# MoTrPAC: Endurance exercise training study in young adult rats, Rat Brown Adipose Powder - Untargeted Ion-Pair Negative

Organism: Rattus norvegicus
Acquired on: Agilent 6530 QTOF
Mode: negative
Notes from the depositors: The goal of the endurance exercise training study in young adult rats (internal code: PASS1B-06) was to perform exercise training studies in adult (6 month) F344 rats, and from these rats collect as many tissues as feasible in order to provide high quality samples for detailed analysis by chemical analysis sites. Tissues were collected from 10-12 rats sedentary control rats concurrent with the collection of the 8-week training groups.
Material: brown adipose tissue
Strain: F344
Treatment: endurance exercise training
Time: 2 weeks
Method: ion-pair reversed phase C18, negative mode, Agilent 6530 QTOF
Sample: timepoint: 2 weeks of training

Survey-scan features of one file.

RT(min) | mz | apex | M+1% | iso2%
2.01 | 616.925 | 3.1e3 | - | -
2.01 | 796.964 | 2.8e3 | 44 | -
2.01 | 512.932 | 2.7e3 | - | -
2.01 | 577.942 | 2.3e3 | - | -
2.01 | 778.988 | 2.1e3 | - | -
2.01 | 690.913 | 2.1e3 | - | -
2.03 | 538.999 | 1.0e4 | - | -
2.03 | 498.981 | 6.1e3 | - | -
2.03 | 558.968 | 5.8e3 | - | -
2.03 | 305.023 | 5.7e3 | - | -
2.03 | 574.952 | 5.2e3 | - | -
2.03 | 562.988 | 5.0e3 | - | -
2.03 | 714.959 | 3.9e3 | 40 | 60
2.03 | 296.900 | 3.6e3 | - | -
2.03 | 232.869 | 3.5e3 | - | -
2.03 | 703.004 | 3.4e3 | - | -
2.03 | 378.905 | 3.1e3 | - | -
2.03 | 674.938 | 2.9e3 | 38 | -
2.03 | 564.985 | 2.6e3 | - | -
2.03 | 698.935 | 2.5e3 | - | -
2.03 | 538.935 | 2.2e3 | - | -
2.04 | 392.965 | 7.7e3 | 22 | -
2.04 | 545.015 | 7.4e3 | - | -
2.04 | 422.998 | 6.2e3 | - | -
2.04 | 387.027 | 4.9e3 | - | -
2.04 | 532.924 | 4.0e3 | 32 | -
2.04 | 505.000 | 3.6e3 | - | -
2.04 | 632.956 | 3.6e3 | - | -
2.04 | 450.920 | 3.5e3 | - | -
2.04 | 334.975 | 3.3e3 | - | -
2.04 | 410.942 | 3.0e3 | - | -
2.04 | 368.921 | 2.8e3 | - | -
2.04 | 614.985 | 2.8e3 | - | -
2.04 | 696.925 | 2.5e3 | - | -
2.04 | 250.973 | 2.5e3 | - | -
2.04 | 680.960 | 2.5e3 | - | -
2.04 | 587.002 | 2.4e3 | - | -
2.04 | 396.875 | 2.3e3 | - | -
2.04 | 641.976 | 2.3e3 | - | -
2.04 | 632.890 | 2.3e3 | - | -
2.04 | 696.984 | 2.2e3 | - | -
2.04 | 756.936 | 2.1e3 | - | -
2.06 | 516.954 | 5.6e3 | 31 | 50
2.06 | 397.003 | 4.7e3 | - | -
2.06 | 576.942 | 4.2e3 | - | -
2.06 | 135.031 | 4.0e3 | - | -
2.06 | 614.923 | 3.3e3 | - | -
2.06 | 627.018 | 3.3e3 | - | -
2.06 | 550.890 | 3.3e3 | - | -
2.06 | 658.944 | 3.1e3 | - | -
2.06 | 732.932 | 3.0e3 | 46 | 82
2.06 | 662.985 | 2.8e3 | - | -
2.06 | 368.916 | 2.7e3 | - | -
2.06 | 223.020 | 2.7e3 | - | -
2.06 | 572.957 | 2.5e3 | - | -
2.06 | 644.987 | 2.5e3 | 49 | 63
2.06 | 552.887 | 2.4e3 | - | -
2.06 | 594.935 | 2.4e3 | - | -
2.06 | 468.884 | 2.2e3 | - | -
2.06 | 554.979 | 2.2e3 | - | -
2.06 | 270.943 | 2.1e3 | - | -
2.06 | 618.916 | 2.1e3 | - | -
2.07 | 638.974 | 8.1e3 | - | -
2.07 | 592.938 | 4.2e3 | - | -
2.07 | 492.954 | 4.0e3 | - | -
2.07 | 475.972 | 2.7e3 | - | -
2.07 | 554.874 | 2.6e3 | - | -
2.07 | 738.955 | 2.4e3 | - | -
2.07 | 634.883 | 2.4e3 | - | -
2.07 | 332.975 | 2.4e3 | - | -
2.07 | 714.891 | 2.3e3 | - | -
2.09 | 621.001 | 6.4e3 | 26 | -
2.09 | 563.986 | 2.7e3 | - | -
2.09 | 469.030 | 2.6e3 | - | -
2.09 | 219.978 | 2.3e3 | - | -
2.09 | 540.001 | 2.2e3 | - | -
2.12 | 442.041 | 4.3e3 | - | -
2.12 | 460.013 | 2.8e3 | - | -
2.12 | 502.061 | 2.8e3 | - | -
2.12 | 524.045 | 2.6e3 | - | -
2.12 | 344.072 | 2.1e3 | - | -
2.14 | 338.056 | 7.6e3 | - | -
2.14 | 420.060 | 6.5e3 | 22 | -
2.14 | 360.038 | 2.9e3 | - | -
2.14 | 378.010 | 2.9e3 | - | -
2.14 | 438.032 | 2.5e3 | - | -
2.14 | 366.055 | 2.4e3 | - | -
2.16 | 449.083 | 2.3e3 | - | -
2.17 | 356.029 | 3.9e3 | - | -
2.17 | 573.135 | 2.8e3 | - | -
2.17 | 284.051 | 2.4e3 | - | -
2.17 | 531.085 | 2.3e3 | - | -
2.19 | 136.108 | 6.7e3 | - | -
2.19 | 262.070 | 4.9e3 | - | -
2.19 | 427.102 | 4.2e3 | - | -
2.19 | 392.153 | 3.2e3 | - | -
2.19 | 354.084 | 2.7e3 | - | -
2.19 | 473.061 | 2.6e3 | - | -
2.19 | 509.104 | 2.5e3 | - | -
2.19 | 644.208 | 2.5e3 | - | -
2.19 | 418.157 | 2.4e3 | - | -
2.19 | 513.113 | 2.3e3 | - | -
2.21 | 289.184 | 9.4e3 | - | -
2.21 | 383.126 | 9.0e3 | - | -
2.21 | 409.129 | 8.8e3 | 26 | -
2.21 | 486.221 | 7.4e3 | 27 | -
2.21 | 415.148 | 7.3e3 | - | -
2.21 | 189.097 | 6.2e3 | - | -
2.21 | 491.133 | 6.1e3 | 34 | -
2.21 | 530.189 | 5.1e3 | 23 | 42
2.21 | 339.164 | 5.0e3 | - | -
2.21 | 562.205 | 5.0e3 | 37 | -
2.21 | 568.224 | 4.3e3 | - | -
2.21 | 417.064 | 4.2e3 | - | -
2.21 | 536.211 | 4.1e3 | - | -
2.21 | 442.261 | 3.3e3 | - | -
2.21 | 429.099 | 3.3e3 | - | -
2.21 | 492.240 | 3.1e3 | - | -
2.21 | 405.107 | 3.0e3 | - | -
2.21 | 633.277 | 2.9e3 | - | -
2.21 | 639.299 | 2.8e3 | - | -
2.21 | 576.159 | 2.7e3 | - | -
2.21 | 548.153 | 2.6e3 | - | -
2.21 | 733.246 | 2.5e3 | - | -
2.21 | 277.084 | 2.5e3 | - | -
2.21 | 310.151 | 2.4e3 | - | -
2.21 | 236.003 | 2.4e3 | - | -
2.21 | 620.120 | 2.2e3 | - | -
2.22 | 480.203 | 6.1e3 | 28 | -
2.22 | 246.029 | 4.7e3 | - | -
2.22 | 512.225 | 4.6e3 | 36 | -
2.22 | 594.229 | 4.0e3 | - | -
2.22 | 498.174 | 3.6e3 | - | -
2.22 | 304.103 | 3.5e3 | - | -
2.22 | 497.151 | 3.4e3 | - | -
2.22 | 342.174 | 3.2e3 | - | -
2.22 | 589.320 | 2.7e3 | - | -
2.22 | 688.180 | 2.4e3 | - | -
2.22 | 482.009 | 2.4e3 | - | -
2.22 | 683.266 | 2.3e3 | - | -
2.22 | 511.103 | 2.2e3 | - | -
2.22 | 570.140 | 2.1e3 | - | -
2.22 | 460.122 | 2.1e3 | - | -
2.22 | 454.214 | 2.1e3 | - | -
2.24 | 467.045 | 2.6e3 | - | -
2.24 | 681.141 | 2.1e3 | - | -
2.24 | 325.041 | 2.1e3 | - | -
2.26 | 549.048 | 2.5e3 | - | -
2.27 | 621.010 | 2.6e3 | - | -
2.27 | 545.024 | 2.1e3 | - | -
2.29 | 534.086 | 6.7e3 | - | -
2.29 | 638.974 | 3.5e3 | - | -
2.29 | 570.053 | 2.6e3 | - | -
2.29 | 516.956 | 2.5e3 | - | -
2.29 | 387.027 | 2.3e3 | - | -
2.29 | 436.074 | 2.1e3 | - | -
2.31 | 634.063 | 4.0e3 | - | -
2.31 | 528.069 | 3.9e3 | - | -
2.31 | 616.090 | 3.3e3 | - | -
2.31 | 710.049 | 3.1e3 | - | -
2.31 | 453.086 | 2.7e3 | - | -
2.31 | 467.950 | 2.6e3 | - | -
2.32 | 458.102 | 5.5e3 | - | -
2.32 | 610.075 | 3.4e3 | - | -
2.32 | 540.106 | 3.2e3 | - | -
2.32 | 476.075 | 2.7e3 | - | -
2.32 | 582.008 | 2.2e3 | - | -
2.32 | 630.042 | 2.2e3 | - | -
2.34 | 470.056 | 8.4e3 | - | -
2.34 | 605.160 | 7.0e3 | - | -
2.34 | 552.059 | 6.9e3 | - | -
2.34 | 446.066 | 4.6e3 | - | -
2.34 | 705.136 | 3.9e3 | - | -
2.34 | 394.072 | 3.3e3 | - | -
2.34 | 687.164 | 2.8e3 | - | -
2.34 | 781.122 | 2.4e3 | - | -
2.36 | 541.130 | 1.0e4 | 21 | 39
2.36 | 117.929 | 8.6e3 | - | -
2.36 | 529.176 | 7.1e3 | - | -
2.36 | 535.108 | 4.6e3 | - | -
2.36 | 611.176 | 4.0e3 | - | -
2.36 | 118.928 | 3.8e3 | - | -
2.36 | 629.154 | 3.3e3 | - | -
2.36 | 700.228 | 3.2e3 | - | -
2.36 | 505.087 | 3.1e3 | - | -
2.36 | 385.946 | 3.0e3 | - | -
2.36 | 670.115 | 2.5e3 | - | -
2.36 | 619.110 | 2.4e3 | - | -
2.36 | 521.053 | 2.2e3 | - | -
2.36 | 752.220 | 2.2e3 | 72 | -
2.36 | 549.146 | 2.1e3 | - | -
2.37 | 459.126 | 1.0e4 | 22 | 46
2.37 | 376.099 | 8.4e3 | - | -
2.37 | 600.250 | 7.6e3 | - | -
2.37 | 270.006 | 6.3e3 | 25 | -
2.37 | 676.233 | 5.1e3 | - | -
2.37 | 390.050 | 4.5e3 | - | -
2.37 | 570.142 | 4.4e3 | 45 | -
2.37 | 625.132 | 3.8e3 | - | -
2.37 | 288.180 | 3.6e3 | - | -
